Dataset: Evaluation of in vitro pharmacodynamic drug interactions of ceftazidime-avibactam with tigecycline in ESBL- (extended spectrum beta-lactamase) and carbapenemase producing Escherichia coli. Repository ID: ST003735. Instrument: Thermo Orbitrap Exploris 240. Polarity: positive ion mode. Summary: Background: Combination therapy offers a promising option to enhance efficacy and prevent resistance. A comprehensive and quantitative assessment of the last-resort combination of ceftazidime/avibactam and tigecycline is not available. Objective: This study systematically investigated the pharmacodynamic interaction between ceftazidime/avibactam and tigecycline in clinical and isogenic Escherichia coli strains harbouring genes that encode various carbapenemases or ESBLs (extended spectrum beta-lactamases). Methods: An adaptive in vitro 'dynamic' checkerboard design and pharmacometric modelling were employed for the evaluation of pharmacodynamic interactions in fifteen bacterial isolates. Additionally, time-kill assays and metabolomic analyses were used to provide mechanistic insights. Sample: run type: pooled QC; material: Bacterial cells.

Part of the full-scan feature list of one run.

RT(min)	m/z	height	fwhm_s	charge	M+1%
3.35	227.1751	9.5e5	21	1	15
3.36	213.1596	2.7e6	37	1	15
3.36	231.1621	2.2e6	11	-	-
3.36	186.0871	1.6e6	7	-	-
3.36	578.3544	1.5e6	35	-	-
3.36	185.1282	1.2e6	16	-	-
3.36	641.4221	9.3e5	19	-	-
3.36	417.2162	8.9e5	21	-	-
3.36	655.4378	6.5e5	13	1	36
3.38	346.2332	1.7e6	23	1	21
3.39	726.3692	7.0e5	10	1	46
3.42	297.1263	6.1e6	13	1	16
3.42	132.1017	6.0e6	6	-	-
3.42	584.3213	6.9e5	17	1	43
3.44	643.4378	3.2e6	18	1	34
3.44	459.2596	2.9e6	49	1	27
3.44	413.2753	2.9e6	20	1	23
3.44	445.3016	1.1e6	17	1	27
3.46	359.1597	1.5e6	18	1	22
3.46	104.1040	1.2e6	4	-	-
3.46	404.1528	9.4e5	15	-	-
3.47	104.1045	1.1e6	13	-	-
3.47	579.3577	5.8e5	29	-	-
3.50	403.1495	4.1e6	19	-	-
3.50	633.3120	1.3e6	17	-	-
3.50	548.3912	6.6e5	20	-	-
3.50	104.0922	5.9e5	17	-	-
3.52	171.1490	4.4e6	18	-	-
3.52	318.2292	1.2e6	13	-	-
3.52	74.0599	8.1e5	36	-	-
3.53	259.1650	1.0e6	16	-	-
3.53	534.4213	5.7e5	6	-	-
3.55	437.3692	2.6e6	6	1	19
3.55	302.2070	2.1e6	20	-	-
3.55	653.4198	8.1e5	19	-	-
3.55	634.3153	5.4e5	16	-	-
3.56	532.3698	1.2e6	17	1	38
3.56	245.1280	9.9e5	11	-	-
3.56	364.1862	7.2e5	11	-	-
3.56	542.3905	6.7e5	7	-	-
3.58	399.2598	4.4e6	20	-	-
3.58	651.4063	2.4e6	12	1	35
3.58	104.1093	1.3e6	11	-	-
3.58	281.0984	1.0e6	11	-	-
3.59	231.1620	5.8e6	11	-	-
3.59	186.1679	5.7e5	16	-	-
3.61	550.3338	3.1e6	19	1	26
3.61	247.1437	2.1e6	14	-	-
3.61	121.0646	1.3e6	9	-	-
3.61	120.0806	1.3e6	22	-	-
3.61	482.2965	1.2e6	19	-	-
3.61	557.4012	1.2e6	22	-	-
3.61	497.2422	1.0e6	16	1	37
3.61	229.0972	9.5e5	12	-	-
3.61	629.4220	8.8e5	18	1	42
3.61	156.0765	6.5e5	10	-	-
3.63	231.1216	1.9e6	19	-	-
3.63	564.3383	1.8e6	19	1	33
3.63	338.2045	1.7e6	22	1	23
3.63	354.1786	1.1e6	24	-	-
3.63	231.1866	6.6e5	11	-	-
3.64	219.1489	1.1e6	18	-	-
3.64	236.1157	8.9e5	36	-	-
3.64	87.0996	8.1e5	16	-	-
3.64	358.1733	7.2e5	16	-	-
3.64	272.1968	6.2e5	8	-	-
3.64	374.1473	5.4e5	19	-	-
3.66	233.1770	3.5e6	24	1	24
3.66	270.1845	1.5e6	11	-	-
3.66	238.1375	1.5e6	38	-	-
3.66	270.1811	1.0e6	12	-	-
3.66	570.3024	6.7e5	19	-	-
3.67	566.3541	2.9e6	13	1	34
3.67	231.2163	1.8e6	9	-	-
3.67	400.2633	1.0e6	20	-	-
3.67	231.1842	9.9e5	23	-	-
3.69	232.1671	5.8e6	26	1	10
3.69	185.1646	3.9e6	32	-	-
3.69	72.0794	3.4e6	21	-	-
3.69	585.4072	9.8e5	8	1	34
3.70	492.2894	1.9e6	17	-	-
3.70	562.3804	7.3e5	28	-	-
3.72	548.3645	7.3e5	25	-	-
3.73	231.1775	6.1e6	25	1	10
3.73	271.1893	3.2e6	12	-	-
3.73	112.0868	3.0e6	8	-	-
3.73	211.1440	1.7e6	58	-	-
3.73	560.3280	5.8e5	12	-	-
3.75	461.3328	7.9e5	16	-	-
3.75	760.4701	7.4e5	9	-	-
3.76	231.1238	1.2e6	26	-	-
3.76	522.3369	5.9e5	7	-	-
3.78	461.2423	3.2e6	20	1	22
3.78	200.1280	1.2e6	13	-	-
3.78	639.4190	1.2e6	8	1	39
3.78	342.2495	1.0e6	10	-	-
3.78	723.3911	1.0e6	16	1	52
3.78	279.1334	8.3e5	18	-	-
3.78	253.1521	5.9e5	12	-	-
3.80	548.3184	5.6e5	8	-	-
3.81	231.1639	4.3e6	7	-	-
3.81	270.1880	1.9e6	6	-	-
3.81	86.0946	1.2e6	37	-	-
3.81	228.4187	7.5e5	19	-	-
3.83	493.2286	1.7e6	22	1	29
3.84	221.0919	4.3e6	19	-	-
3.84	385.2442	3.4e6	19	-	-
3.84	120.0806	1.6e6	7	-	-
3.84	352.1630	6.4e5	12	-	-
3.84	259.1285	6.2e5	21	-	-
3.84	175.0864	5.8e5	10	-	-
3.86	229.1470	1.6e6	12	-	-
3.86	87.0996	1.3e6	15	-	-
3.87	627.4066	1.3e6	13	1	39
3.89	386.2476	6.3e5	15	-	-
3.90	305.1798	2.8e6	11	-	-
3.90	330.1656	6.0e5	17	-	-
3.90	229.1087	5.7e5	9	-	-
3.92	160.1330	2.8e6	15	-	-
3.92	271.1763	1.1e6	17	-	-
3.94	221.1032	7.8e5	24	-	-
3.94	257.1858	7.5e5	53	-	-
3.94	196.0966	6.2e5	17	-	-
3.94	639.4049	6.0e5	17	-	-
3.94	305.3028	5.4e5	31	-	-
3.95	131.1177	2.2e6	14	-	-
3.95	380.2176	6.7e5	13	-	-
3.97	132.0653	1.7e6	68	-	-
3.97	228.4184	5.5e5	6	-	-
3.98	229.1456	3.2e6	17	-	-
3.98	426.2019	1.7e6	21	-	-
3.98	779.5125	6.1e5	20	1	70
3.98	270.1821	6.0e5	11	-	-
4.00	542.3541	1.7e6	18	1	28
4.01	511.3315	3.7e6	22	1	18
4.03	139.1188	6.0e5	11	-	-
4.04	442.2656	1.5e6	17	-	-
4.04	348.1948	1.3e6	14	-	-
4.04	229.2029	1.2e6	7	-	-
4.04	548.2837	8.4e5	30	-	-
4.04	159.1126	6.0e5	12	-	-
4.04	654.3485	5.6e5	7	-	-
4.04	335.1708	5.4e5	15	-	-
4.06	738.4746	2.8e6	17	1	43
4.06	454.2654	8.4e5	12	-	-
4.08	576.3414	1.3e6	11	1	27
4.09	120.0806	2.7e6	12	-	-
4.11	100.0756	1.2e6	56	-	-
4.12	532.3097	1.0e6	25	1	40
4.12	147.1126	6.7e5	37	-	-
4.12	265.1454	6.3e5	19	-	-
4.12	411.2599	5.8e5	29	-	-
4.14	339.1659	3.4e6	17	1	21
4.14	355.1497	2.0e6	29	-	-
4.14	751.5063	1.2e6	14	1	61
4.14	583.2965	1.1e6	20	-	-
4.14	429.2704	6.3e5	33	-	-
4.15	229.2476	6.5e5	8	-	-
4.15	412.2108	5.6e5	9	-	-
4.17	72.0806	3.1e6	7	-	-
4.17	295.1760	2.8e6	23	-	-
4.17	229.1058	2.7e6	12	-	-
4.17	392.1927	6.2e5	11	-	-
4.18	74.0711	1.4e6	4	-	-
4.18	229.1327	7.1e5	8	-	-
4.18	229.1822	6.5e5	16	-	-
4.18	171.1126	5.7e5	37	-	-
4.18	431.2292	5.6e5	14	-	-
4.20	106.0497	1.0e6	10	-	-
4.21	311.1598	1.0e6	12	-	-
4.21	132.0982	6.6e5	19	-	-
4.21	182.0809	5.5e5	11	-	-
4.23	635.4116	4.1e6	16	1	36
4.23	583.3917	1.1e6	9	1	43
4.23	578.3208	8.9e5	53	1	35
4.23	554.3538	7.6e5	17	-	-
4.24	74.0711	4.5e6	4	-	-
4.24	229.1405	2.1e6	10	-	-
4.24	229.1721	1.5e6	10	-	-
4.24	228.4164	1.3e6	12	-	-
4.24	656.3646	8.6e5	16	1	53
4.26	467.2970	1.0e6	7	-	-
4.28	251.1365	2.1e6	18	-	-
4.28	669.3959	9.0e5	13	1	31
4.28	267.1103	8.3e5	7	-	-
4.29	540.3217	1.8e6	21	-	-
4.29	416.2152	1.1e6	15	-	-
4.29	587.3866	1.1e6	9	1	38
4.31	457.3015	3.4e6	20	-	-
4.31	74.0599	6.5e5	10	-	-
4.31	561.2997	6.0e5	17	-	-
4.32	229.1641	4.7e6	14	-	-
4.32	229.1423	2.6e6	17	-	-
4.32	183.1490	2.1e6	25	-	-
4.32	432.1892	1.0e6	14	-	-
4.32	543.3602	8.6e5	9	-	-
4.32	558.3127	7.3e5	18	-	-
4.34	214.1185	1.4e6	12	-	-
4.37	229.2030	2.3e6	17	-	-
4.37	334.1793	1.9e6	9	-	-
